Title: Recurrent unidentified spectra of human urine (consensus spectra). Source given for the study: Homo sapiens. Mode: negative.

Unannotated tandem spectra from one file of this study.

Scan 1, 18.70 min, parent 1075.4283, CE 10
729.2649 <100.0>
730.2677 <16.2>
1075.4275 <78.6>

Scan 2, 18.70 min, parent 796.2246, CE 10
345.1549 <6.3>
397.1496 <13.1>
398.1526 <4.6>
428.0779 <3.1>
450.0611 <100.0>
451.0681 <50.2>
751.2464 <15.6>
796.2237 <65.1>

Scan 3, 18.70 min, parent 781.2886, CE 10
345.1553 <34.1>
383.1027 <7.6>
383.1320 <11.4>
397.1494 <15.4>
413.1427 <34.6>
435.0511 <100.0>
436.0545 <12.2>
443.1231 <16.7>
455.1230 <10.8>
457.1022 <23.8>
605.2269 <14.5>
713.3001 <71.9>
714.3039 <12.5>
781.2876 <90.1>

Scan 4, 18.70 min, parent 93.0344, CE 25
65.0395 <2.0>
93.0343 <100.0>

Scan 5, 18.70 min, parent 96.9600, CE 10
78.9589 <3.0>
96.9600 <100.0>

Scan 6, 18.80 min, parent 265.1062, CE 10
219.8455 <0.7>
221.1168 <1.5>
265.1060 <100.0>

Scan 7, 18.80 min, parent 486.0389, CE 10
88.9873 <2.3>
175.0240 <0.9>
222.9095 <1.0>
263.9125 <1.1>
264.9205 <1.7>
397.1502 <1.3>
427.0255 <1.0>
441.1143 <2.5>
450.0621 <3.7>
451.0676 <1.7>
486.0384 <100.0>

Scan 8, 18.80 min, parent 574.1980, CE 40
262.1120 <9.4>
398.1645 <100.0>

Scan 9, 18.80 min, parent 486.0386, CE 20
88.9869 <4.4>
113.0233 <4.7>
148.9088 <4.4>
176.9038 <3.5>
219.9223 <12.2>
222.9094 <4.6>
263.9122 <23.1>
264.9201 <17.7>
353.0243 <3.4>
427.0248 <3.5>
441.1142 <4.3>
450.0615 <15.3>
451.0669 <5.0>
486.0381 <100.0>

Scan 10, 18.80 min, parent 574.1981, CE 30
398.1644 <100.0>

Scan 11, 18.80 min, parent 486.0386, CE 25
88.9869 <6.2>
113.0233 <7.4>
148.9087 <11.9>
161.9166 <9.1>
176.9037 <23.9>
178.9194 <5.6>
219.9223 <24.5>
227.9354 <7.2>
234.9094 <6.1>
263.9122 <58.4>
264.9201 <51.9>
353.0242 <5.6>
450.0615 <15.2>
486.0381 <100.0>

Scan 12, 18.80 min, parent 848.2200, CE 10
397.1491 <2.2>
449.0724 <2.2>
450.0610 <73.8>
451.0677 <33.3>
626.0932 <13.4>
627.0984 <3.0>
848.2191 <100.0>

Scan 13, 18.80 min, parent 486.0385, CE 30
107.9059 <10.4>
113.0233 <9.2>
148.9087 <28.3>
161.9166 <20.2>
173.9166 <8.9>
176.9037 <57.5>
193.9065 <11.8>
219.9222 <26.3>
227.9354 <12.0>
234.9094 <9.6>
263.9122 <57.5>
264.9200 <100.0>
450.0617 <8.8>
486.0381 <52.5>

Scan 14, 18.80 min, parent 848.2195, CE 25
177.1266 <7.5>
184.9525 <6.9>
227.9346 <11.9>
245.9453 <6.9>
287.9559 <15.2>
335.0572 <7.7>
376.0601 <5.2>
389.0681 <7.2>
391.0471 <5.8>
403.9669 <100.0>
404.9701 <9.4>
450.0605 <65.9>
451.0675 <47.2>
626.0930 <16.1>

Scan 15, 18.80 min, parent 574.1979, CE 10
398.1644 <9.6>
574.1969 <100.0>

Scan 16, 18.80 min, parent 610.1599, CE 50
79.9559 <28.8>
80.9637 <9.7>
132.0441 <74.2>
133.0474 <4.0>
212.0010 <100.0>
213.0047 <5.5>

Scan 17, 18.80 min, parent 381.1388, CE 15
113.0243 <1.6>
205.0507 <0.7>
338.1071 <0.6>
381.1380 <100.0>

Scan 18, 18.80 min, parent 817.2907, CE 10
113.0232 <1.7>
175.0238 <5.0>
397.1497 <58.7>
398.1532 <6.9>
419.1315 <1.5>
595.1638 <7.9>
641.2576 <3.1>
817.2897 <100.0>

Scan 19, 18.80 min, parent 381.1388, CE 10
113.0243 <0.7>
313.8562 <0.5>
381.1381 <100.0>

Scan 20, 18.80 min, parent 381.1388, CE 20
113.0242 <1.8>
205.0506 <0.9>
337.1169 <2.0>
338.1070 <2.0>
353.1119 <0.5>
381.1378 <100.0>

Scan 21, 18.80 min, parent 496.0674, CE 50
96.9587 <31.0>
100.9322 <71.7>
114.9474 <67.8>
116.9272 <98.1>
126.9479 <48.0>
142.9426 <58.3>
154.9429 <57.6>
155.9502 <36.9>
184.9531 <34.2>
186.9323 <37.2>
230.9587 <100.0>
236.0132 <31.3>
277.0159 <39.5>
291.0680 <29.2>

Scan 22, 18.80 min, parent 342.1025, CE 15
262.1452 <1.1>
342.1020 <100.0>

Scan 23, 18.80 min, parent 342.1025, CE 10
342.1019 <100.0>
342.1652 <1.5>
342.1957 <1.7>

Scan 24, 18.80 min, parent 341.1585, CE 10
113.0237 <1.2>
170.9604 <1.8>
212.0018 <0.7>
273.0071 <2.9>
273.1707 <22.6>
274.1739 <2.8>
294.9896 <1.2>
295.0494 <1.0>
295.1527 <3.7>
295.9552 <1.5>
323.1014 <1.6>
341.1583 <100.0>

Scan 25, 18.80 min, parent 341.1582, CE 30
59.0131 <4.6>
113.0233 <3.5>
115.0393 <25.3>
137.0211 <3.2>
139.1121 <6.6>
165.0911 <3.3>
170.9606 <5.0>
193.0494 <5.6>
251.8702 <4.3>
255.1599 <3.0>
273.1704 <100.0>
274.1738 <13.4>
279.1114 <3.4>
295.0496 <6.9>

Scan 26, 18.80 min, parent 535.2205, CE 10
113.0239 <1.2>
265.1060 <5.3>
467.0972 <1.4>
489.0779 <2.0>
535.2190 <100.0>

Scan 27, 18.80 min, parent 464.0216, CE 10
113.0241 <1.4>
175.0248 <2.6>
193.0351 <0.8>
287.1859 <0.8>
464.0206 <100.0>

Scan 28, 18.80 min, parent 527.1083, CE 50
72.9918 <26.5>
114.9701 <15.3>
118.9650 <12.6>
119.0490 <18.2>
142.9650 <74.6>
168.9807 <45.2>
170.9600 <51.5>
172.9757 <12.4>
196.9757 <16.9>
216.9656 <12.4>
261.0436 <12.8>
265.0385 <100.0>
289.0385 <19.7>
307.0491 <11.9>

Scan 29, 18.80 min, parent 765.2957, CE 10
175.0236 <1.2>
345.1549 <4.8>
397.1497 <9.7>
398.1536 <0.8>
543.1690 <6.5>
589.2626 <1.0>
729.2657 <0.5>
765.2955 <100.0>

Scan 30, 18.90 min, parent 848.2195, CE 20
227.9346 <8.3>
245.9452 <4.9>
287.9559 <3.6>
335.0572 <2.9>
389.0679 <3.6>
391.0474 <2.6>
403.9669 <62.0>
404.9701 <5.5>
450.0604 <100.0>
451.0671 <52.2>
510.0815 <3.4>
626.0928 <39.4>
627.0964 <7.4>
848.2184 <6.0>

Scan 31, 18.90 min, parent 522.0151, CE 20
113.0232 <4.3>
175.0237 <2.9>
193.0343 <3.2>
219.9221 <3.3>
263.9121 <6.6>
264.9200 <4.0>
279.0759 <2.1>
299.8888 <49.9>
300.8914 <2.8>
450.0610 <5.9>
451.0668 <2.1>
455.1082 <6.5>
486.0379 <100.0>
487.0421 <22.5>

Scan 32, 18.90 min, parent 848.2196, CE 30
71.0119 <7.3>
171.9446 <10.3>
177.1266 <12.9>
184.9525 <19.4>
227.9346 <13.6>
287.9559 <37.1>
300.9637 <7.6>
335.0572 <16.7>
389.0680 <10.8>
391.0471 <8.0>
403.9669 <100.0>
404.9699 <9.6>
450.0604 <31.0>
451.0679 <45.1>

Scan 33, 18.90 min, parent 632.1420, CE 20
212.0010 <100.0>
213.0046 <5.6>
233.9830 <2.7>
410.0154 <6.1>
456.1090 <17.9>
457.1121 <3.1>
632.1415 <5.5>

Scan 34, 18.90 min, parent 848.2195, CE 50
71.0118 <26.4>
72.9910 <14.7>
114.9467 <44.9>
141.9339 <24.3>
168.9574 <13.8>
171.9445 <80.7>
184.9524 <100.0>
186.9317 <34.9>
199.9395 <26.5>
212.9474 <19.5>
233.0254 <13.5>
277.0153 <22.5>
287.9558 <27.8>
291.0673 <15.6>

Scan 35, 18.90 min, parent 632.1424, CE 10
212.0015 <27.1>
213.0048 <1.3>
397.1498 <0.6>
410.0159 <3.0>
456.1094 <10.7>
457.1121 <1.5>
632.1416 <100.0>

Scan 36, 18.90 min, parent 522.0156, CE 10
299.8891 <2.4>
455.1089 <4.8>
486.0383 <100.0>
487.0427 <23.0>
522.0149 <43.1>

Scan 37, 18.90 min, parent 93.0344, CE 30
65.0394 <5.0>
93.0343 <100.0>

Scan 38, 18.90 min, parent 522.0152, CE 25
113.0232 <8.8>
125.8720 <5.3>
183.8776 <8.3>
193.0344 <6.3>
196.8855 <6.5>
219.9222 <9.3>
263.9121 <14.9>
264.9200 <9.5>
279.0764 <4.7>
299.8889 <100.0>
300.8912 <5.5>
450.0614 <7.7>
486.0380 <65.8>
487.0419 <14.4>

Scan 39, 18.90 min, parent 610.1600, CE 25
212.0011 <100.0>
213.0047 <5.5>
365.9670 <3.0>

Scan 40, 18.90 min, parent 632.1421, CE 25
113.0230 <2.4>
212.0011 <100.0>
213.0047 <5.5>
233.9831 <3.4>
410.0155 <2.2>
456.1090 <5.5>

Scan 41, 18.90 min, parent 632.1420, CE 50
79.9559 <18.3>
80.9637 <7.0>
85.0279 <2.4>
113.0229 <2.7>
131.0362 <2.9>
132.0440 <41.1>
133.0473 <2.2>
212.0010 <100.0>
213.0047 <5.5>
233.9830 <2.6>

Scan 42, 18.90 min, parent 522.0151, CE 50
71.0126 <7.1>
85.0282 <5.6>
113.0231 <6.7>
125.8719 <100.0>
126.8798 <8.0>
142.8747 <10.7>
148.9086 <22.5>
161.9164 <6.5>
176.9036 <20.1>
183.8776 <28.7>
196.8854 <10.5>
198.8647 <7.8>
264.9200 <9.3>
299.8888 <11.2>

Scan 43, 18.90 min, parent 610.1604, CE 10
212.0016 <100.0>
213.0052 <5.6>

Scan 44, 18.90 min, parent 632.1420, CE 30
113.0230 <3.1>
212.0010 <100.0>
213.0046 <5.6>
233.9831 <3.6>

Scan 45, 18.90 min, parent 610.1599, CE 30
132.0441 <3.4>
212.0011 <100.0>
213.0047 <5.7>

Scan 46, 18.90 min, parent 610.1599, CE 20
212.0011 <100.0>
213.0048 <5.6>
365.9670 <2.7>

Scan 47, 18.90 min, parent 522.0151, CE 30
113.0232 <10.4>
125.8720 <12.1>
148.9086 <5.0>
161.9165 <5.1>
176.9037 <7.5>
183.8777 <19.6>
196.8855 <9.0>
219.9222 <10.9>
263.9121 <13.8>
264.9200 <14.2>
279.0761 <5.9>
299.8889 <100.0>
300.8916 <6.0>
486.0379 <24.0>

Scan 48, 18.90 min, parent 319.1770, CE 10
174.9560 <1.1>
182.8989 <0.6>
183.8979 <1.5>
191.1111 <1.9>
251.8856 <0.6>
319.1764 <100.0>

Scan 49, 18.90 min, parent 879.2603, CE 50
114.9693 <21.5>
128.9848 <18.8>
142.9642 <21.5>
168.9799 <100.0>
170.9591 <49.0>
261.0426 <32.9>
265.0376 <29.5>
273.0428 <32.1>
275.0222 <39.9>
289.0378 <24.2>
293.0326 <62.1>
315.0530 <17.2>
381.1004 <17.3>
383.1158 <22.6>

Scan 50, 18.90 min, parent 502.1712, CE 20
113.0243 <4.8>
175.0248 <3.3>
304.9142 <5.8>
434.1145 <3.0>
434.1823 <100.0>
434.8720 <2.3>
502.1707 <4.4>

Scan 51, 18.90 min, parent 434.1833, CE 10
257.0798 <0.5>
258.0832 <1.2>
304.9140 <0.5>
434.1823 <100.0>

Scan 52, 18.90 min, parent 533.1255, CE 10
112.9847 <9.7>
175.0237 <2.1>
357.0928 <6.7>
397.1501 <26.4>
398.1535 <3.6>
465.1376 <100.0>
466.1412 <15.1>
487.1192 <4.6>
533.1248 <51.4>

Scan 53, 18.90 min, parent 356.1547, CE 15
113.0242 <0.8>
356.1540 <100.0>

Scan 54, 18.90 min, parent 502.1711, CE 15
113.0240 <2.6>
175.0246 <2.3>
304.9140 <2.3>
434.1154 <5.4>
434.1823 <100.0>
434.2095 <2.3>
434.8723 <5.0>
502.1699 <31.9>

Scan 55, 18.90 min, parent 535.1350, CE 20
477.1759 <18.1>
478.1793 <3.5>
499.1579 <100.0>
500.1614 <19.8>
535.1353 <5.1>

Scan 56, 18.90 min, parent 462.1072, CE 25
96.9586 <6.3>
113.0233 <29.5>
116.9274 <66.9>
175.0237 <9.8>
184.9536 <12.4>
186.9324 <6.5>
193.0345 <10.9>
212.9487 <17.3>
256.9389 <16.4>
285.1701 <9.0>
418.1163 <100.0>
419.1190 <14.7>
444.0966 <7.6>
462.1066 <80.7>

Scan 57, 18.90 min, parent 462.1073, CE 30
85.0283 <7.1>
113.0234 <24.1>
116.9275 <88.5>
154.9432 <10.9>
184.9537 <15.6>
186.9326 <19.6>
193.0345 <7.0>
198.9328 <6.7>
212.9488 <17.5>
248.9694 <6.6>
256.9389 <10.9>
418.1166 <100.0>
419.1194 <14.3>
462.1069 <21.0>

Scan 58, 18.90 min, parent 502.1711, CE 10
175.0245 <1.8>
304.9142 <1.6>
434.1150 <3.5>
434.1822 <41.9>
434.2091 <1.9>
434.8720 <6.4>
502.1696 <100.0>

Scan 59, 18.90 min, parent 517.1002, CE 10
96.9595 <4.2>
175.0242 <1.0>
294.9720 <2.7>
341.0468 <3.0>
341.0682 <6.4>
355.0631 <1.1>
397.1506 <1.8>
411.0529 <1.4>
450.0616 <1.0>
471.0744 <6.4>
472.0782 <0.9>
480.0726 <1.5>
481.0739 <1.0>
517.1010 <100.0>

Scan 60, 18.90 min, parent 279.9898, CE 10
212.0019 <100.0>
213.0054 <6.7>
279.9894 <13.6>

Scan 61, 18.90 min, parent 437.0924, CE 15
113.0243 <3.0>
164.9269 <0.7>
174.9558 <0.7>
175.0246 <1.9>
232.9147 <1.7>
242.9431 <0.7>
261.0763 <1.3>
300.9017 <1.3>
369.0524 <0.6>
437.0910 <100.0>

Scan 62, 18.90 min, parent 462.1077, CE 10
96.9590 <1.3>
113.0233 <0.9>
175.0238 <1.7>
193.0343 <0.8>
415.0916 <0.6>
418.1167 <0.9>
462.1071 <100.0>

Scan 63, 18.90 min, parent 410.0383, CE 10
212.9863 <0.5>
410.0377 <100.0>

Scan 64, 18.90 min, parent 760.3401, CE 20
113.0229 <14.1>
175.0231 <14.2>
193.0339 <100.0>
194.0376 <3.6>
212.0013 <11.2>
362.1807 <35.8>
363.1845 <3.4>
397.1491 <28.3>
398.1533 <3.2>

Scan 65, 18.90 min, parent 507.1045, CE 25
113.0232 <22.3>
175.0231 <7.7>
186.9325 <17.9>
212.0009 <7.3>
229.9506 <16.6>
232.9378 <45.5>
246.9534 <9.8>
247.9612 <8.6>
292.9593 <91.5>
418.1158 <15.4>
434.1110 <9.4>
462.1060 <100.0>
463.1083 <16.6>
507.1037 <86.0>

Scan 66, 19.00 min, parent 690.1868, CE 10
212.0015 <100.0>
213.0051 <5.0>
690.1872 <3.0>

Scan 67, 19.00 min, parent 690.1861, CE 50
79.9557 <25.2>
80.9635 <9.9>
85.0277 <2.2>
132.0438 <64.0>
133.0472 <3.4>
212.0008 <100.0>
213.0044 <5.1>
357.1014 <2.0>

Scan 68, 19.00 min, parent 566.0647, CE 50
148.9085 <21.8>
174.9239 <4.6>
176.9035 <29.7>
202.9191 <5.4>
204.8985 <6.0>
218.9141 <6.5>
264.9197 <13.8>
301.1435 <7.9>
323.1255 <100.0>
356.0709 <7.3>
373.0737 <11.3>
391.0396 <27.8>
397.0731 <7.0>
433.0496 <9.7>

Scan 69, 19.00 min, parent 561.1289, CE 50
307.0642 <9.1>
309.0801 <10.4>
319.0643 <5.7>
327.0906 <3.4>
335.0592 <7.2>
337.0750 <17.8>
339.0904 <47.4>
340.0939 <6.3>
353.0699 <8.0>
355.0856 <12.6>
357.1012 <100.0>
358.1045 <14.2>
385.0964 <3.7>
398.1042 <3.5>

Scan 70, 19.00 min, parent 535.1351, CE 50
59.0125 <3.3>
71.0125 <3.9>
75.0074 <2.2>
85.0282 <7.9>
95.0126 <2.6>
99.0075 <2.8>
113.0232 <7.7>
253.1225 <9.6>
271.1331 <2.3>
301.1436 <26.9>
302.1470 <3.8>
323.1256 <100.0>
324.1290 <14.8>
360.0659 <2.5>

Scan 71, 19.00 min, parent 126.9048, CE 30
55.0297 <0.8>
126.9047 <100.0>

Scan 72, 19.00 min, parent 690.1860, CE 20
212.0009 <100.0>
213.0045 <5.0>

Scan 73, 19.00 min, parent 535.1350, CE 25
113.0231 <5.8>
175.0236 <2.9>
232.9390 <2.0>
323.1256 <11.5>
389.0691 <3.2>
477.1758 <26.6>
478.1794 <4.9>
499.1579 <100.0>
500.1613 <20.2>

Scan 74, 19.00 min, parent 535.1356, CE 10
477.1762 <2.6>
499.1583 <37.5>
500.1615 <6.5>
535.1348 <100.0>

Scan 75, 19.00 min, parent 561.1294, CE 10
477.1763 <1.1>
515.1237 <9.2>
516.1273 <1.4>
561.1287 <100.0>

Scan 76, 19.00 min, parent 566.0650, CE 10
499.1583 <41.7>
521.1394 <1.2>
566.0645 <100.0>

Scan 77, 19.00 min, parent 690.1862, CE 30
113.0229 <2.5>
132.0439 <2.3>
212.0009 <100.0>
213.0046 <5.0>
471.2166 <2.9>

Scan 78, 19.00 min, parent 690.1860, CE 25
113.0228 <2.1>
212.0008 <100.0>
213.0045 <4.8>
471.2169 <2.6>

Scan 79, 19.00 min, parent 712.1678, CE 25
113.0226 <5.9>
175.0233 <3.6>
212.0007 <100.0>
213.0044 <4.4>
477.1754 <29.2>
478.1779 <3.8>

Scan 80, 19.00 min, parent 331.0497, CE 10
330.0986 <0.8>
330.1370 <0.7>
331.0495 <100.0>
331.0863 <3.8>
331.1391 <2.1>
331.1757 <4.7>
331.1922 <0.6>
331.2113 <1.0>

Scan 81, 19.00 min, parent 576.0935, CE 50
71.0123 <10.5>
96.9587 <74.5>
100.9322 <13.4>
114.9474 <16.9>
116.9271 <60.0>
126.9479 <13.2>
171.9451 <43.3>
184.9529 <12.7>
325.0523 <21.3>
355.0627 <17.1>
356.0705 <34.7>
357.0777 <18.6>
373.0734 <100.0>
374.0765 <12.6>

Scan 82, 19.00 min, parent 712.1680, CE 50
59.0119 <3.4>
71.0119 <3.2>
75.0067 <3.0>
79.9556 <22.7>
80.9635 <7.9>
85.0278 <9.2>
99.0068 <3.4>
113.0227 <7.9>
132.0438 <55.5>
133.0469 <2.4>
212.0007 <100.0>
213.0038 <3.1>
253.1223 <6.8>
301.1433 <20.3>

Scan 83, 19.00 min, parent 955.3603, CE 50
59.0114 <12.5>
71.0115 <13.0>
75.0064 <11.6>
85.0272 <37.9>
87.0062 <6.5>
95.0113 <11.2>
99.0065 <15.3>
113.0221 <34.0>
117.0167 <6.6>
129.0169 <5.3>
253.1214 <45.6>
271.1321 <11.0>
301.1426 <100.0>
302.1461 <10.9>

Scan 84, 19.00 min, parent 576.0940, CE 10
96.9593 <23.7>
212.0016 <3.5>
213.0046 <0.5>
477.1766 <2.8>
478.1802 <1.0>
499.1579 <0.7>
530.0908 <2.0>
531.0958 <7.9>
576.0934 <100.0>

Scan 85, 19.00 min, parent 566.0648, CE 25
113.0227 <2.1>
176.9033 <1.6>
264.9201 <5.7>
323.1253 <11.9>
361.0945 <1.7>
373.0733 <2.4>
391.0390 <5.7>
399.0883 <3.0>
414.0761 <1.9>
499.1580 <79.8>
519.1154 <2.0>
530.0874 <6.2>
531.0948 <11.3>
566.0639 <100.0>

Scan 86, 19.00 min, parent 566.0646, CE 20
113.0228 <2.0>
212.0007 <1.7>
264.9194 <2.5>
323.1252 <2.3>
391.0389 <2.3>
499.1579 <84.2>
519.1168 <2.7>
530.0888 <4.1>
531.0952 <9.9>
566.0640 <100.0>

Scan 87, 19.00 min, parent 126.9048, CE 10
125.8730 <4.5>
126.0307 <8.7>
126.8807 <0.8>
126.9048 <100.0>
127.0146 <8.8>
127.0394 <0.7>
127.0510 <0.7>
127.0761 <0.9>

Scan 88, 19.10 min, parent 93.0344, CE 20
65.0394 <0.7>
93.0343 <100.0>

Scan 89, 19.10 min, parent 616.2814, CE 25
96.9600 <38.2>
113.0239 <2.4>
175.0242 <1.2>
193.0350 <0.9>
395.1900 <1.1>
616.2799 <100.0>

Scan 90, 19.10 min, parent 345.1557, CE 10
345.1555 <100.0>

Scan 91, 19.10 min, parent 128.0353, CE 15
84.0453 <0.9>
128.0352 <100.0>
